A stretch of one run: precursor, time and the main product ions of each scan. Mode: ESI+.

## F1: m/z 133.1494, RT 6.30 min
90.0557 = 73
91.0290 = 70
91.0461 = 100
98.1183 = 83
103.0535 = 42
104.0721 = 64
115.0605 = 53
116.0659 = 80
118.0819 = 68
129.0051 = 68

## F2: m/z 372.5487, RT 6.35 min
84.9768 = 84
121.1633 = 74
160.8918 = 77
161.9260 = 53
195.1755 = 100
209.2277 = 61
239.2652 = 74
256.9116 = 53
260.1629 = 58
286.1216 = 52
300.2048 = 68
303.9233 = 84
306.3813 = 53
309.9906 = 56
311.3868 = 68
313.9171 = 90
316.3267 = 79
319.3569 = 68
327.3989 = 76
330.3766 = 73
331.3686 = 50
347.3309 = 66
351.4156 = 68

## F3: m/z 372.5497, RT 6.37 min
75.9045 = 50
104.1235 = 78
131.0679 = 78
133.1450 = 86
176.0919 = 47
179.1985 = 77
216.7535 = 100
217.2079 = 72
220.2367 = 70
227.2024 = 53
228.1785 = 53
238.2289 = 69
255.7166 = 70
285.3106 = 72
301.2641 = 44
310.9090 = 45
326.3225 = 73
327.2508 = 42
342.2893 = 47
342.3446 = 45
347.4008 = 44
370.4213 = 73

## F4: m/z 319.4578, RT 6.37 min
107.1241 = 39
133.1541 = 27
136.0729 = 48
151.1707 = 45
152.1803 = 31
171.1383 = 47
175.1978 = 25
227.2174 = 48
258.1604 = 33
261.1397 = 32
268.7884 = 40
277.2463 = 37
302.3740 = 30
315.8946 = 35
317.2225 = 43
317.3359 = 31
317.3701 = 100

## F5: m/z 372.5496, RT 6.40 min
112.0964 = 59
141.1631 = 66
175.2197 = 59
210.2202 = 63
234.1585 = 38
245.2040 = 63
250.8458 = 66
284.3135 = 69
288.3075 = 67
293.3102 = 100
313.3496 = 63
320.2075 = 59
325.3708 = 34
328.3610 = 47
329.0465 = 38
329.3463 = 56
332.3582 = 86
338.2768 = 63
343.3435 = 44
344.3584 = 75
344.3990 = 81
368.2560 = 45

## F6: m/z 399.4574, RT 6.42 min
125.0514 = 45
133.1503 = 61
134.1584 = 54
139.1768 = 35
151.1704 = 100
152.1887 = 60
199.1562 = 44
209.1598 = 49
225.1948 = 57
276.2273 = 63
299.3082 = 56
308.1469 = 41
311.3624 = 52
312.0898 = 45
315.2764 = 80
317.9714 = 35
318.7882 = 26
333.1208 = 51
348.3366 = 43
359.3506 = 55

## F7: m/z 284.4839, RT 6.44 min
91.1099 = 100
105.0337 = 17
121.0723 = 79
121.1249 = 22
139.1807 = 53
165.1026 = 62
185.0315 = 74
198.2264 = 47
203.1917 = 83
205.1425 = 45
209.2247 = 84
219.1919 = 62
239.2431 = 33
243.2525 = 50
266.2874 = 76
267.3244 = 47
270.3364 = 50
275.2870 = 60
282.9411 = 86

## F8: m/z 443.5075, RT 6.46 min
125.0544 = 14
133.1514 = 17
143.1597 = 20
166.0957 = 18
193.1479 = 15
195.2198 = 100
204.0234 = 16
209.2301 = 16
213.1492 = 18
223.2352 = 14
237.2676 = 12
245.2710 = 15
249.3084 = 14
258.3034 = 14
343.2057 = 18
346.3654 = 18
354.4011 = 12
363.3290 = 17
364.0768 = 12
365.3310 = 14
401.3903 = 12
411.3562 = 12
419.6607 = 16
427.5172 = 13
437.4464 = 18
441.4894 = 25
441.9914 = 15
443.5053 = 13

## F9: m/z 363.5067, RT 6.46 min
93.0475 = 52
195.2233 = 84
209.7717 = 21
235.2455 = 28
257.2781 = 29
271.3387 = 37
286.3190 = 22
291.9163 = 4
298.6778 = 23
301.2968 = 100
302.2979 = 72
303.3012 = 36
305.3810 = 35
307.3771 = 13
317.3738 = 37
323.8812 = 26
326.1812 = 10
329.3232 = 29
329.3484 = 30
347.3106 = 43
355.8714 = 41
361.3514 = 28
361.4161 = 34

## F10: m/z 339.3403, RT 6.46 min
121.1614 = 26
143.0050 = 16
144.0660 = 23
159.8559 = 3
171.2054 = 16
245.2679 = 21
247.2919 = 22
249.0288 = 13
250.9673 = 20
265.2913 = 28
276.3381 = 17
292.2837 = 23
297.0428 = 18
297.2760 = 19
301.2250 = 18
301.2931 = 100
302.2968 = 30
316.3040 = 17
323.3943 = 17
331.7548 = 5
337.2765 = 21
337.4114 = 81

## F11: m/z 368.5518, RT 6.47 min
119.1413 = 44
123.0947 = 37
141.1617 = 55
154.1799 = 73
159.1571 = 34
175.1550 = 48
184.1603 = 39
199.0872 = 56
205.1935 = 48
210.2476 = 38
239.2506 = 53
255.2291 = 39
257.2717 = 41
261.2804 = 56
298.3167 = 44
301.8333 = 47
308.2570 = 33
317.3401 = 39
320.2559 = 37
324.3327 = 46
327.3665 = 76
328.3667 = 33
329.3448 = 49
345.3879 = 48
347.2475 = 38
366.2789 = 40
366.3202 = 100
366.4122 = 53

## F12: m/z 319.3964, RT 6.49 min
239.2508 = 36
281.7960 = 38
286.2975 = 32
291.3100 = 35
298.2913 = 50
301.2928 = 26
301.3672 = 62
302.3716 = 62
302.9187 = 17
305.2162 = 44
317.2733 = 36
317.3761 = 100

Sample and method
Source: Homo sapiens
Instrument: maXis
Run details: material: skin swab; extract: ethanol-water (1:1); method: electrospray ionization (positive), C18 reverse phase, maXis Impact; clinical group: healthy
Data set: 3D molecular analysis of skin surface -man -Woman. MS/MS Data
